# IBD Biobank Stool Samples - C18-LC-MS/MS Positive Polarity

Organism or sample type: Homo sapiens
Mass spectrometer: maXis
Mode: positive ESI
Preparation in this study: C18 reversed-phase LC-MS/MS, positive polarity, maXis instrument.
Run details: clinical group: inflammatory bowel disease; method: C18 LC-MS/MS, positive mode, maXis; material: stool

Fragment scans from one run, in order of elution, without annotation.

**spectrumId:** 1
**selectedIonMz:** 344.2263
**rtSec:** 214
M/Z,height
185.1485,100
229.1360,35
155.9987,26
120.0703,25
110.0648,25
187.1302,24
91.0480,23
142.1160,21
136.0624,20
250.0666,18

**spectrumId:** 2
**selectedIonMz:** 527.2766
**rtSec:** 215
M/Z,height
200.1234,100
187.0926,53
228.1160,44
183.0976,17
141.0909,11
155.1056,10
341.1899,10
129.0916,8
201.1245,8
188.0929,7

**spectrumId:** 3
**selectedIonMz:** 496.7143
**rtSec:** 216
M/Z,height
173.1146,100
237.1168,61
488.2103,58
199.1671,57
185.0858,49
254.1389,48
155.9991,47
159.0768,46
352.1362,45
129.0902,39

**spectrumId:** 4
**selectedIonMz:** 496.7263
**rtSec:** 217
M/Z,height
173.1176,100
237.1193,67
254.1430,62
201.1098,60
369.1667,56
199.1682,49
488.2097,48
200.1247,45
136.0664,43
235.0865,37

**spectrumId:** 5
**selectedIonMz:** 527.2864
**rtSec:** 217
M/Z,height
228.1225,100
200.1276,90
187.0955,65
185.1526,20
201.1251,19
183.0979,18
189.1136,17
155.1074,16
188.0947,14
229.1084,14

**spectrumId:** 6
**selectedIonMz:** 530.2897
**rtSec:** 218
M/Z,height
185.1560,100
189.1137,84
201.1125,57
132.0943,52
200.1289,49
136.0650,44
120.0744,43
318.1438,35
300.1376,35
155.1104,32

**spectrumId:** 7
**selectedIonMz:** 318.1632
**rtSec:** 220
M/Z,height
159.0825,100
188.0602,53
144.0728,47
132.0727,43
170.0515,24
146.0513,22
130.0597,21
142.0576,11
160.0848,10
115.0475,9

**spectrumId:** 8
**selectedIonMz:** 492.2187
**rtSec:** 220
M/Z,height
188.0611,100
159.1029,88
205.0861,58
306.1279,51
187.0984,39
114.0831,20
245.0796,19
136.0670,16
130.0573,14
189.0641,12

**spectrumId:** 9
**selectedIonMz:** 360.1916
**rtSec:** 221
M/Z,height
201.1117,100
141.0931,31
156.0927,24
202.1168,22
132.0929,21
184.0839,16
138.0807,13
120.0731,12
98.0191,11
101.0649,10

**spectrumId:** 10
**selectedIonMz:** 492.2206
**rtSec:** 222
M/Z,height
159.1052,100
205.0852,80
188.0601,69
136.0687,59
159.0844,35
306.1233,31
129.0968,29
120.0762,28
218.1139,28
249.1152,27

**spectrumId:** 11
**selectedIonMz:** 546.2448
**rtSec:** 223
M/Z,height
312.1469,100
302.0746,76
199.1741,67
199.0662,65
433.1585,52
325.1795,48
191.0409,42
201.1160,40
227.1673,38
181.0561,36

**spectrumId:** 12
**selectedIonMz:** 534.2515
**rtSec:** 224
M/Z,height
201.1176,100
229.1069,38
120.0772,33
121.0821,30
132.0967,28
298.1212,28
157.1295,28
180.0955,27
207.0669,26
202.1215,26

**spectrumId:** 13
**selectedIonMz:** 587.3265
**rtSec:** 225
M/Z,height
201.1177,100
357.1673,86
339.1613,80
341.2081,56
183.1087,48
211.1016,47
245.1049,40
197.1248,40
214.0795,38
340.1571,34

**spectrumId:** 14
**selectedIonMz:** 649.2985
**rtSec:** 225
M/Z,height
203.0962,100
187.1043,36
159.1073,26
185.1261,25
204.1048,21
386.1402,21
185.0883,20
331.1220,19
244.0875,19
136.0750,18

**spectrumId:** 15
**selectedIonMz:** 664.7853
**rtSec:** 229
M/Z,height
229.1438,100
104.0491,40
286.1623,34
239.0997,27
247.0626,26
219.0715,24
116.0659,22
120.0753,20
201.0629,19
182.0722,14

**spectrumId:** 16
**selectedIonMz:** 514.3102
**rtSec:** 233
M/Z,height
187.1026,100
120.0780,45
197.1239,40
268.1467,33
284.1116,31
188.1053,27
171.1070,22
201.1169,21
187.1429,20
110.0669,19

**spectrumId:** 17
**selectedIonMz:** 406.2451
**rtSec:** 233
M/Z,height
120.0784,100
323.1901,78
127.1195,38
231.1059,32
196.1389,29
241.1733,26
197.1234,26
164.1029,25
310.2019,24
217.1240,23

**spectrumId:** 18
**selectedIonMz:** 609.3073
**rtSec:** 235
M/Z,height
609.3080,100
129.0986,31
251.0980,28
187.1073,23
493.1728,23
155.0854,21
166.0844,21
331.1349,20
217.0991,19
390.6606,19

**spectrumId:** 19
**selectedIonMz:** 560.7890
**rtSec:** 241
M/Z,height
120.0758,100
201.1183,48
129.0996,40
232.1276,40
171.1100,36
148.0543,35
183.1086,33
112.0828,32
215.1424,30
200.1315,27

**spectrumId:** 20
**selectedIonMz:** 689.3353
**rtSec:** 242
M/Z,height
312.1838,100
215.1340,63
277.1128,20
335.1326,18
313.1846,18
314.1925,16
337.1990,15
622.0095,14
316.1292,14
201.1159,13

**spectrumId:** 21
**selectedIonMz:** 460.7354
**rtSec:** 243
M/Z,height
120.0817,100
201.1274,30
159.0919,29
256.1451,25
160.0949,23
143.1179,22
226.1500,20
121.0858,18
170.0626,17
284.1372,16

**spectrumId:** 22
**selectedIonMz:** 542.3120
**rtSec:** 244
M/Z,height
199.1029,100
185.1591,89
227.0963,79
186.1188,61
436.2333,55
129.0997,48
526.3193,33
283.1331,32
300.1552,24
437.2329,23

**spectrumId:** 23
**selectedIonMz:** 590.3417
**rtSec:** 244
M/Z,height
213.1534,100
185.1599,66
312.2227,58
279.1272,34
136.0724,34
214.1600,22
180.0970,21
235.1367,20
447.2854,18
187.1081,18

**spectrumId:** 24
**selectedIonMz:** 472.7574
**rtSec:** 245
M/Z,height
215.1331,100
231.1079,45
185.1617,41
428.2521,31
242.1402,30
243.1304,29
169.1268,28
213.1578,27
136.0719,26
201.1177,26

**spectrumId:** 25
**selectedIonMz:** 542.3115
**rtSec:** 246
M/Z,height
129.0990,100
229.1500,96
185.1595,90
283.1362,58
227.0966,47
199.1017,43
300.1580,35
136.0744,33
526.3246,32
340.1767,32

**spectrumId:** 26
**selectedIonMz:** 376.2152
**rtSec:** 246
M/Z,height
120.0777,100
217.1309,35
116.0644,31
229.1487,30
151.0856,26
172.1107,26
261.1581,23
218.1275,22
129.0999,22
185.1630,20

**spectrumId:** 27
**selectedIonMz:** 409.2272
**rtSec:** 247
M/Z,height
120.0776,100
136.0716,57
110.0681,26
249.1142,19
181.1096,16
156.9888,16
243.1280,14
121.0794,14
261.1453,14
196.0994,13

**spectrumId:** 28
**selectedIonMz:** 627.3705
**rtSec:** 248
M/Z,height
245.1116,100
270.1785,71
171.1106,27
246.1236,23
225.1586,16
358.1938,16
271.1879,15
624.0283,15
329.1341,15
229.1533,14

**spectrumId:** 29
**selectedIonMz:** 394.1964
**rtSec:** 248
M/Z,height
201.1235,100
120.0817,44
156.1041,39
249.1192,26
213.0990,20
314.1317,20
233.0990,20
217.0959,19
166.0828,19
273.1257,19

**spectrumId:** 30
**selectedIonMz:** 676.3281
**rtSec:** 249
M/Z,height
263.1367,100
157.1342,54
185.1281,39
230.0774,31
414.1979,30
378.1623,24
264.1395,21
299.1748,19
229.1128,16
166.0851,16

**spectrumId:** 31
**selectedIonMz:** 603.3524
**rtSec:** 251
M/Z,height
171.1071,100
143.1125,77
341.1714,76
454.2499,71
173.1228,60
254.1406,45
245.1779,41
284.1542,39
172.1117,39
213.0751,39

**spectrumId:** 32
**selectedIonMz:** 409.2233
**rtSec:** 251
M/Z,height
120.0776,100
136.0724,44
121.0821,20
249.1524,17
110.0676,16
209.1020,16
180.0935,15
250.1516,14
160.0338,14
263.1323,13

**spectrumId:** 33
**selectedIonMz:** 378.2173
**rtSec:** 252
M/Z,height
120.0738,100
185.1530,66
166.0768,34
213.1451,24
121.0756,23
295.1733,22
121.0566,21
186.1616,20
214.1476,19
110.0640,18

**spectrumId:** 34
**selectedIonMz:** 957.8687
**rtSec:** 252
M/Z,height
234.0988,100
147.0675,59
523.2086,44
217.0706,43
136.0688,35
262.1092,32
422.1603,25
321.1243,24
235.1171,22
659.2680,22

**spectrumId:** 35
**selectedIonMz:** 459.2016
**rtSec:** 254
M/Z,height
110.0642,100
120.0751,85
136.0673,78
129.0943,54
235.1065,42
283.1297,38
237.1063,36
207.1112,36
195.0762,36
219.1344,28

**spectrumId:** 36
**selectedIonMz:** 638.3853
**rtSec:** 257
M/Z,height
215.1391,100
186.1229,49
183.1501,33
216.1412,27
211.1428,25
214.1204,23
425.2817,21
311.1719,21
415.2126,19
284.1212,15

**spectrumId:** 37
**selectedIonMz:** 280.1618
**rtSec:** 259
M/Z,height
216.0865,100
215.0794,66
231.1100,33
205.0955,24
153.0645,21
191.0812,21
217.0913,16
203.0815,13
229.0938,10
115.0509,10

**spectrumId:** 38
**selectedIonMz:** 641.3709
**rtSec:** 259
M/Z,height
415.2082,100
215.1309,43
284.1155,38
199.1803,29
155.0758,28
132.1004,22
286.1155,21
416.2096,21
136.0711,21
359.1809,19

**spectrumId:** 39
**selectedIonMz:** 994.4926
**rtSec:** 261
M/Z,height
768.3382,100
769.3383,33
994.4904,27
671.2904,13
770.3448,9
195.1040,8
508.2133,5
863.3986,5
295.1638,4

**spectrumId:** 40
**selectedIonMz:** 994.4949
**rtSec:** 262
M/Z,height
768.3354,100
769.3400,41
994.4924,30
671.2874,27
770.3407,15
672.2926,11
574.2412,9
211.1453,6
195.1036,6
227.1633,5

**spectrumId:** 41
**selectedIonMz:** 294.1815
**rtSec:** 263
M/Z,height
216.0901,100
215.0824,52
231.1132,47
276.1718,33
191.0832,30
205.0992,29
217.0938,18
153.0689,17
206.1010,14
232.1176,13

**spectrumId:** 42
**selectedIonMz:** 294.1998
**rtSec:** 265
M/Z,height
216.1028,100
231.1284,52
215.0955,52
205.1113,34
276.1872,29
191.0942,25
217.1075,21
203.0944,13
229.1132,12
232.1314,11

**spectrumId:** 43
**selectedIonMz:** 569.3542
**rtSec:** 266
M/Z,height
339.1830,100
183.1211,71
340.1854,68
211.1155,58
101.0762,57
229.1676,49
136.0836,29
311.1841,25
228.1442,25
197.1351,23

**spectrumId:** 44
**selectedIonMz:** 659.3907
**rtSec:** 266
M/Z,height
229.1648,100
228.1078,40
157.0685,32
226.1651,31
246.1188,22
159.0838,22
175.0784,21
268.1407,19
333.1541,16
376.2410,14

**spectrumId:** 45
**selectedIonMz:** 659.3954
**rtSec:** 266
M/Z,height
229.1671,100
228.1106,42
226.1670,34
157.0696,28
246.1202,24
175.0797,24
333.1582,19
268.1438,17
147.0837,16
159.0828,14

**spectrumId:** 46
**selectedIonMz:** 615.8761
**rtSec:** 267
M/Z,height
229.1674,100
159.0856,41
226.1656,37
131.0893,28
185.1011,18
286.1510,17
129.1109,17
493.3228,16
246.1210,16
513.3350,15

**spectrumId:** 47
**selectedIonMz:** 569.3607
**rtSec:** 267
M/Z,height
339.1845,100
183.1210,87
229.1665,84
129.1087,71
120.0872,53
228.1456,44
226.1655,42
101.0765,42
313.2119,42
199.1894,38

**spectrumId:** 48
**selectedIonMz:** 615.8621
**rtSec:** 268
M/Z,height
229.1636,100
159.0814,69
131.0851,45
226.1628,31
129.1068,28
183.1483,23
230.1638,23
199.1139,21
185.0962,19
286.1477,18

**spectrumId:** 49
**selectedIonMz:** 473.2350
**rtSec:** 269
M/Z,height
276.1841,100
231.1254,96
216.0996,47
120.0832,35
294.2000,34
229.1259,31
232.1292,27
277.1841,26
201.1312,23
349.1954,23

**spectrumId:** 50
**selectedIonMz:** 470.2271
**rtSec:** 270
M/Z,height
231.1212,100
276.1795,87
216.0968,38
294.1884,26
277.1819,21
232.1261,17
179.0897,15
205.1064,12
215.0872,11
222.1066,11

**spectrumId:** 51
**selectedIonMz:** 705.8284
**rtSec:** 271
M/Z,height
165.0567,100
234.1269,84
182.0854,69
525.2450,61
136.0787,58
260.0936,56
359.1785,35
187.0731,32
414.2284,32
300.1461,31

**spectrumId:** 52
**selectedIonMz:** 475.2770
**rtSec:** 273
M/Z,height
229.1488,100
230.1525,37
219.1423,31
120.0772,29
185.1595,21
247.1317,14
201.1152,11
337.1906,10
291.1133,9
180.0980,9

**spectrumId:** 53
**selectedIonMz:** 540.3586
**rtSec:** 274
M/Z,height
229.1454,100
185.1611,91
213.1537,44
215.1337,38
110.0681,31
129.1000,30
116.0680,28
141.0942,27
183.1416,27
279.0949,27

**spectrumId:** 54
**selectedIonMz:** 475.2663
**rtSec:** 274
M/Z,height
229.1416,100
120.0742,27
219.1366,14
230.1433,13
217.1225,6
220.1360,5
247.1295,5
231.1430,5
263.1268,4

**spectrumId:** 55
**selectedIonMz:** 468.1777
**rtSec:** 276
M/Z,height
292.1544,100
229.0879,53
293.1621,19
219.1065,18
113.0151,16
120.0743,16
191.0761,15
247.0956,12
178.0701,12
129.0946,12

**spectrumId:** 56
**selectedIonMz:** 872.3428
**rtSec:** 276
M/Z,height
872.3422,100
121.0746,52
159.0809,41
130.0578,35
843.8306,31
867.8480,31
843.5691,30
843.3460,28
169.0873,25
573.5604,24

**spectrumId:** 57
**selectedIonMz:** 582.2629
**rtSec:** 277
M/Z,height
136.0664,100
249.1469,70
129.0941,41
120.0770,34
306.1303,33
197.1221,33
110.0655,30
205.0861,28
189.0602,28
245.0849,28

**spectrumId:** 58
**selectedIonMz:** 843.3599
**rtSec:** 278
M/Z,height
843.3568,100
159.0866,63
136.0707,38
120.0778,27
160.0893,20
832.3730,17
121.0794,16
130.0597,16
839.3258,15
810.1056,14

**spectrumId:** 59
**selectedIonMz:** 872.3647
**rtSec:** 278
M/Z,height
872.3616,100
159.0891,69
136.0724,68
130.0600,53
141.0942,36
840.0847,32
120.0783,28
738.2758,28
143.1182,27
203.0935,27

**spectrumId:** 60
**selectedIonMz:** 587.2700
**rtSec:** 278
M/Z,height
120.0768,100
502.1822,68
188.1396,53
417.1751,42
146.0549,36
503.1885,36
164.0649,34
136.0717,31
215.1311,31
159.0855,30
